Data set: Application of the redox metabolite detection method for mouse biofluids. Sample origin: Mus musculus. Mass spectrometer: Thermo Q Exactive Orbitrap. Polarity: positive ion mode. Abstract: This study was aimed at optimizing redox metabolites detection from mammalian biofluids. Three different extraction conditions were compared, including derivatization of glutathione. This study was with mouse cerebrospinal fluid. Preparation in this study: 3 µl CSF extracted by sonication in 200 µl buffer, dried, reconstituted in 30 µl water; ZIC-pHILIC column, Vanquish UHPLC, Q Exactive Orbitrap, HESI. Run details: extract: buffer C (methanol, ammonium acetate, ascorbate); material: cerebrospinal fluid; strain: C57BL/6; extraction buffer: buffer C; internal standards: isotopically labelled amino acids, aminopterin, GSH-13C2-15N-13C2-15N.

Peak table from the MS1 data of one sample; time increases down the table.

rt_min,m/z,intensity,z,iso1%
7.76,146.081,5.6e4,-,-
7.76,220.182,3.2e4,-,-
7.76,354.284,3.2e4,-,-
7.76,408.368,3.1e4,-,-
7.76,489.361,3.0e4,-,-
7.76,452.394,2.8e4,-,-
7.76,270.315,2.6e4,-,-
7.76,684.611,2.5e4,-,-
7.76,411.179,2.2e4,-,-
7.76,208.133,2.1e4,-,-
7.76,329.159,2.1e4,-,-
7.76,242.284,2.1e4,-,-
7.76,262.143,2.0e4,-,-
7.76,135.044,1.9e4,-,-
7.78,98.984,4.0e4,-,-
7.78,250.029,3.3e4,-,-
7.78,170.117,2.4e4,-,-
7.78,166.134,2.4e4,-,-
7.81,193.159,2.6e4,-,-
7.81,222.097,2.4e4,-,-
7.81,426.209,2.1e4,-,-
7.81,100.024,2.0e4,-,-
7.83,312.976,7.7e4,-,-
7.83,389.000,6.9e4,-,-
7.83,278.087,3.9e4,-,-
7.83,228.035,2.9e4,-,-
7.83,759.220,2.9e4,-,-
7.83,234.982,2.8e4,-,-
7.83,126.055,2.4e4,-,-
7.83,346.310,2.0e4,-,-
7.83,189.148,1.9e4,-,-
7.83,832.239,1.9e4,-,-
7.86,354.083,5.3e4,-,-
7.86,373.022,4.2e4,-,-
7.86,410.991,3.6e4,-,-
7.86,448.349,3.3e4,-,-
7.86,155.010,3.2e4,-,-
7.86,266.961,2.7e4,-,-
7.86,318.079,2.4e4,-,-
7.86,761.026,2.4e4,-,-
7.86,158.190,2.1e4,-,-
7.86,184.133,1.8e4,-,-
7.86,126.091,1.8e4,-,-
7.86,386.982,1.7e4,-,-
7.86,116.016,1.7e4,-,-
7.88,581.030,7.2e4,-,-
7.88,575.013,4.5e4,-,-
7.88,535.265,3.5e4,-,-
7.88,173.092,3.3e4,-,-
7.88,249.108,3.1e4,-,-
7.88,340.267,2.8e4,-,-
7.88,359.039,2.7e4,-,-
7.88,164.055,2.6e4,-,-
7.88,244.118,2.5e4,-,-
7.88,441.022,2.5e4,-,-
7.88,404.235,2.4e4,-,-
7.88,876.798,2.4e4,-,-
7.88,91.054,2.1e4,-,-
7.88,118.050,2.0e4,-,-
7.88,244.012,1.9e4,-,-
7.88,221.074,1.7e4,-,-
7.91,225.048,6.2e4,-,-
7.91,559.036,4.0e4,-,-
7.91,167.045,3.4e4,-,-
7.91,220.177,3.4e4,-,-
7.91,313.001,2.0e4,-,-
7.91,438.985,2.0e4,-,-
7.91,229.199,1.9e4,-,-
7.91,196.105,1.8e4,-,-
7.91,163.112,1.6e4,-,-
7.93,207.061,2.2e4,-,-
7.93,180.102,1.6e4,-,-
7.96,185.056,6.7e4,-,-
7.96,200.023,3.0e4,-,-
7.96,209.041,3.0e4,-,-
7.96,464.143,2.3e4,-,-
7.96,144.102,2.2e4,-,-
7.96,531.042,2.0e4,-,-
7.96,416.994,1.7e4,-,-
7.96,587.031,1.6e4,-,-
7.98,263.024,5.4e4,-,-
7.98,326.088,2.9e4,-,-
8.01,146.117,4.9e4,-,-
8.01,361.005,4.9e4,-,-
8.01,263.000,3.8e4,-,-
8.01,547.019,3.3e4,-,-
8.01,138.055,2.8e4,-,-
8.01,498.990,2.7e4,-,-
8.01,193.002,2.4e4,-,-
8.01,553.035,2.4e4,-,-
8.01,307.095,2.3e4,-,-
8.01,217.154,2.3e4,-,-
8.01,684.611,2.2e4,-,-
8.01,106.086,2.0e4,-,-
8.01,331.044,1.8e4,-,-
8.01,140.107,1.7e4,-,-
8.03,198.010,4.0e4,-,-
8.06,367.022,6.8e4,-,-
8.06,713.066,6.2e4,-,-
8.06,284.981,4.9e4,-,-
8.06,217.107,2.6e4,-,-
8.06,115.957,2.3e4,-,-
8.08,166.053,5.5e4,-,-
8.08,279.118,4.6e4,-,-
8.08,340.047,4.2e4,-,-
8.08,156.984,3.6e4,-,-
8.08,216.018,3.5e4,-,-
8.08,345.027,2.7e4,-,-
8.08,154.086,2.6e4,-,-
8.08,184.030,2.1e4,-,-
8.11,715.062,5.5e4,-,-
8.11,255.118,5.1e4,-,-
8.11,182.033,4.3e4,-,-
8.11,338.050,4.3e4,-,-
8.11,711.068,3.8e4,-,-
8.11,709.071,3.4e4,-,-
8.11,717.058,3.0e4,-,-
8.11,258.044,3.0e4,-,-
8.11,446.053,2.9e4,-,-
8.11,141.006,2.5e4,-,-
8.11,333.010,2.5e4,-,-
8.11,336.053,2.3e4,-,-
8.11,202.035,2.2e4,-,-
8.11,309.227,2.1e4,-,-
8.11,126.091,1.5e4,-,-
8.11,358.201,1.5e4,-,-
8.13,317.032,3.9e4,-,-
8.13,111.117,2.0e4,-,-
8.16,238.967,2.1e4,-,-
8.16,79.021,1.7e4,-,-
8.18,80.948,4.5e4,-,-
8.18,451.007,4.0e4,-,-
8.18,259.092,2.8e4,-,-
8.18,118.065,1.6e4,-,-
8.21,250.051,7.4e4,-,-
8.21,203.139,4.5e4,-,-
8.21,147.029,2.7e4,-,-
8.21,229.199,2.6e4,-,-
8.21,425.287,2.2e4,-,-
8.21,234.149,2.0e4,-,-
8.21,205.137,2.0e4,-,-
8.21,190.972,1.8e4,-,-
8.21,129.066,1.8e4,-,-
8.21,172.141,1.8e4,-,-
8.21,209.190,1.8e4,-,-
8.21,141.066,1.6e4,-,-
8.23,365.173,5.8e4,-,-
8.23,185.159,3.5e4,-,-
8.23,175.112,2.5e4,-,-
8.23,131.086,2.5e4,-,-
8.23,82.945,2.1e4,-,-
8.23,127.087,1.8e4,-,-
8.23,200.201,1.8e4,-,-
8.23,425.363,1.7e4,-,-
8.26,162.998,4.8e4,-,-
8.26,173.153,3.0e4,-,-
8.26,368.972,2.6e4,-,-
8.26,270.217,2.6e4,-,-
8.26,403.993,2.1e4,-,-
8.26,476.198,1.7e4,-,-
8.28,190.993,5.5e4,-,-
8.28,294.956,3.1e4,-,-
8.28,212.975,3.0e4,-,-
8.28,180.159,2.5e4,-,-
8.28,131.107,2.0e4,-,-
8.28,242.284,1.7e4,-,-
8.31,251.051,4.5e4,-,-
8.33,267.028,4.1e4,-,-
8.33,405.001,3.3e4,-,-
8.33,445.119,3.2e4,-,-
8.33,341.397,1.8e4,-,-
8.33,833.239,1.4e4,-,-
8.36,125.038,2.5e4,-,-
8.36,279.180,2.2e4,-,-
8.36,203.143,1.9e4,-,-
8.36,163.112,1.9e4,-,-
8.39,98.984,4.0e4,-,-
8.39,138.091,2.4e4,-,-
8.39,173.118,2.1e4,-,-
8.39,469.017,1.8e4,-,-
8.41,539.163,2.3e4,-,-
8.41,251.034,2.2e4,-,-
8.44,233.063,3.9e4,-,-
8.44,234.982,3.4e4,-,-
8.44,360.977,3.4e4,-,-
8.44,252.009,3.3e4,-,-
8.44,533.387,3.0e4,-,-
8.44,686.199,3.0e4,-,-
8.44,235.056,2.6e4,-,-
8.44,183.138,1.9e4,-,-
8.46,141.051,8.2e4,-,-
8.46,155.118,7.7e4,-,-
8.46,468.389,7.1e4,-,-
8.46,224.083,6.5e4,-,-
8.46,240.142,5.6e4,-,-
8.46,186.160,5.5e4,-,-
8.46,154.134,5.0e4,-,-
8.46,614.482,4.2e4,-,-
8.46,125.107,4.2e4,-,-
8.46,248.112,4.1e4,-,-
8.46,262.128,3.7e4,-,-
8.46,400.253,3.6e4,-,-
8.46,312.362,3.6e4,-,-
8.46,471.104,3.5e4,-,-
8.46,143.081,3.4e4,-,-
8.46,708.487,3.4e4,-,-
8.46,270.315,2.9e4,-,-
8.46,285.200,2.9e4,-,-
8.46,160.181,2.9e4,-,-
8.46,124.041,2.9e4,-,-
8.46,142.134,2.9e4,-,-
8.46,238.180,2.9e4,-,-
8.46,159.149,2.9e4,-,-
8.46,128.071,2.8e4,-,-
8.46,277.237,2.6e4,-,-
8.46,189.123,2.6e4,-,-
8.46,141.066,2.6e4,-,-
8.46,218.987,2.6e4,-,-
8.46,752.513,2.6e4,-,-
8.46,170.129,2.5e4,-,-
8.46,208.133,2.4e4,-,-
8.46,489.360,2.3e4,-,-
8.46,136.112,2.3e4,-,-
8.46,141.139,2.3e4,-,-
8.46,193.159,2.2e4,-,-
8.46,483.408,2.2e4,-,-
8.46,760.218,2.1e4,-,-
8.46,270.982,2.0e4,-,-
8.49,156.987,6.3e4,-,-
8.49,448.991,2.2e4,-,-
8.49,180.044,2.1e4,-,-
8.49,550.217,1.9e4,-,-
8.49,196.105,1.8e4,-,-
8.51,156.990,2.0e4,-,-
8.51,314.084,2.0e4,-,-
8.54,196.980,3.0e4,-,-
8.56,144.987,5.3e4,-,-
8.56,231.058,4.8e4,-,-
8.56,557.245,4.6e4,-,-
8.56,308.279,2.5e4,-,-
8.59,165.051,7.8e4,-,-
8.59,255.058,4.0e4,-,-
8.59,279.047,3.5e4,-,-
8.59,522.384,3.2e4,-,-
8.59,236.113,2.9e4,-,-
8.59,225.196,2.9e4,-,-
8.59,164.128,2.5e4,-,-
8.61,100.024,3.1e4,-,-
8.61,236.014,2.6e4,-,-
8.61,122.096,2.5e4,-,-
8.61,405.299,2.5e4,-,-
8.61,213.185,2.2e4,-,-
8.64,354.076,6.0e4,-,-
8.64,549.412,4.4e4,-,-
8.64,123.080,3.1e4,-,-
8.64,125.038,2.9e4,-,-
8.64,124.024,2.7e4,-,-
8.64,203.143,2.6e4,-,-
8.64,191.128,2.1e4,-,-
8.66,240.078,7.7e4,-,-
8.66,215.035,7.0e4,-,-
8.66,221.110,6.6e4,-,-
8.66,383.115,5.9e4,-,-
8.66,229.043,5.5e4,-,-
8.66,98.984,4.9e4,-,-
8.66,235.080,4.4e4,-,-
8.66,316.188,3.6e4,-,-
8.66,164.029,3.6e4,-,-
8.66,167.081,3.4e4,-,-
8.66,140.002,3.2e4,-,-
8.66,165.001,3.2e4,-,-
8.66,477.397,2.3e4,-,-
8.66,174.087,2.3e4,-,-
8.66,91.054,2.1e4,-,-
8.66,417.238,2.0e4,-,-
8.66,116.070,2.0e4,-,-
8.69,652.250,6.9e4,-,-
8.69,185.092,6.1e4,-,-
8.69,101.107,5.5e4,-,-
8.69,191.102,4.7e4,-,-
8.69,87.092,3.9e4,-,-
8.69,203.223,3.6e4,-,-
8.69,237.169,3.2e4,-,-
8.69,142.086,3.0e4,-,-
8.69,322.999,2.9e4,-,-
8.69,122.060,2.0e4,-,-
8.69,112.039,1.8e4,-,-
8.71,176.081,4.6e4,-,-
8.71,82.014,4.4e4,-,-
8.71,386.145,4.1e4,-,-
8.71,193.008,3.3e4,-,-
8.71,193.122,3.0e4,-,-
8.74,441.212,5.6e4,-,-
8.74,219.026,4.5e4,-,-
8.74,181.028,4.4e4,-,-
8.74,441.406,3.9e4,-,-
8.74,72.081,2.9e4,-,-
8.74,169.086,2.3e4,-,-
8.76,213.048,5.4e4,-,-
8.76,180.978,4.7e4,-,-
8.76,184.045,3.2e4,-,-
8.76,256.175,2.7e4,-,-
8.76,301.074,2.7e4,-,-
8.76,175.112,2.4e4,-,-
8.79,385.003,6.3e4,-,-
8.79,110.290,5.6e4,-,-
8.79,189.037,5.5e4,-,-
8.79,295.112,4.5e4,-,-
8.79,78.067,4.4e4,-,-
8.79,471.105,4.0e4,-,-
8.79,117.139,3.9e4,-,-
8.79,351.158,3.5e4,-,-
8.79,374.062,3.3e4,-,-
8.79,452.394,3.2e4,-,-
8.79,390.105,3.1e4,-,-
8.79,111.055,3.0e4,-,-
8.79,197.154,2.9e4,-,-
8.79,247.226,2.8e4,-,-
8.79,297.003,2.7e4,-,-
8.79,221.063,1.9e4,-,-
8.81,167.154,6.4e4,-,-
8.81,117.076,4.3e4,-,-
8.81,167.092,4.0e4,-,-
8.81,176.092,3.1e4,-,-
8.81,278.268,2.5e4,-,-
8.84,236.977,7.4e4,-,-
8.84,107.065,4.4e4,-,-
8.84,157.074,4.0e4,-,-
8.84,107.070,4.0e4,-,-
8.84,229.235,3.8e4,-,-
8.84,403.014,3.1e4,-,-
8.86,412.999,8.0e4,-,-
8.86,555.103,7.2e4,-,-
8.86,253.179,3.1e4,-,-
8.86,182.165,2.7e4,-,-
8.86,181.122,2.2e4,-,-
8.89,86.060,6.8e4,-,-
8.89,405.020,5.9e4,-,-
8.89,380.972,5.7e4,-,-
8.89,301.998,5.5e4,-,-
8.89,132.036,5.1e4,-,-
8.89,235.969,4.6e4,-,-
8.89,180.110,3.1e4,-,-
8.91,381.118,5.7e4,-,-
8.91,335.094,5.5e4,-,-
8.91,246.001,4.5e4,-,-
8.91,572.045,4.0e4,-,-
8.91,150.128,3.6e4,-,-
8.91,281.012,3.5e4,-,-
8.91,116.107,3.3e4,-,-
8.91,75.093,3.3e4,-,-
8.91,238.180,2.2e4,-,-
8.94,389.011,7.1e4,-,-
8.94,415.060,6.3e4,-,-
8.94,465.047,5.8e4,-,-
8.94,399.033,5.4e4,-,-
8.94,265.085,5.2e4,-,-
8.94,237.018,3.6e4,-,-
8.94,291.252,2.7e4,-,-
8.96,259.113,6.0e4,-,-
8.96,747.119,5.9e4,-,-
8.96,404.012,5.7e4,-,-
8.96,333.086,5.1e4,-,-
8.96,291.068,4.6e4,-,-
8.96,259.128,4.0e4,-,-
8.96,284.079,3.7e4,-,-
8.96,251.046,2.5e4,-,-
8.99,175.043,7.0e4,-,-
8.99,144.065,6.7e4,-,-
8.99,222.097,4.4e4,-,-
8.99,566.061,4.1e4,-,-
8.99,176.055,3.4e4,-,-
8.99,355.038,3.1e4,-,-
8.99,168.123,2.8e4,-,-
8.99,170.092,2.6e4,-,-
8.99,145.049,2.4e4,-,-
9.01,314.011,4.3e4,-,-
9.04,553.071,6.7e4,-,-
9.04,206.066,6.0e4,-,-
9.04,354.975,4.9e4,-,-
9.04,324.092,3.9e4,-,-
9.04,230.095,3.5e4,-,-
9.04,160.120,3.1e4,-,-
9.04,167.081,2.8e4,-,-
9.04,168.138,2.6e4,-,-
9.06,417.041,5.4e4,-,-
9.06,499.046,4.8e4,-,-
9.06,115.039,4.7e4,-,-
9.06,417.009,4.5e4,-,-
9.06,560.557,4.4e4,-,-
9.06,177.054,4.3e4,-,-
9.06,315.011,4.0e4,-,-
9.06,287.221,4.0e4,-,-
9.06,430.064,3.9e4,-,-
9.06,576.038,3.6e4,-,-
9.06,217.032,3.5e4,-,-
9.06,414.527,3.5e4,-,-
9.06,424.052,3.5e4,-,-
9.06,317.149,3.4e4,-,-
9.06,220.177,3.2e4,-,-
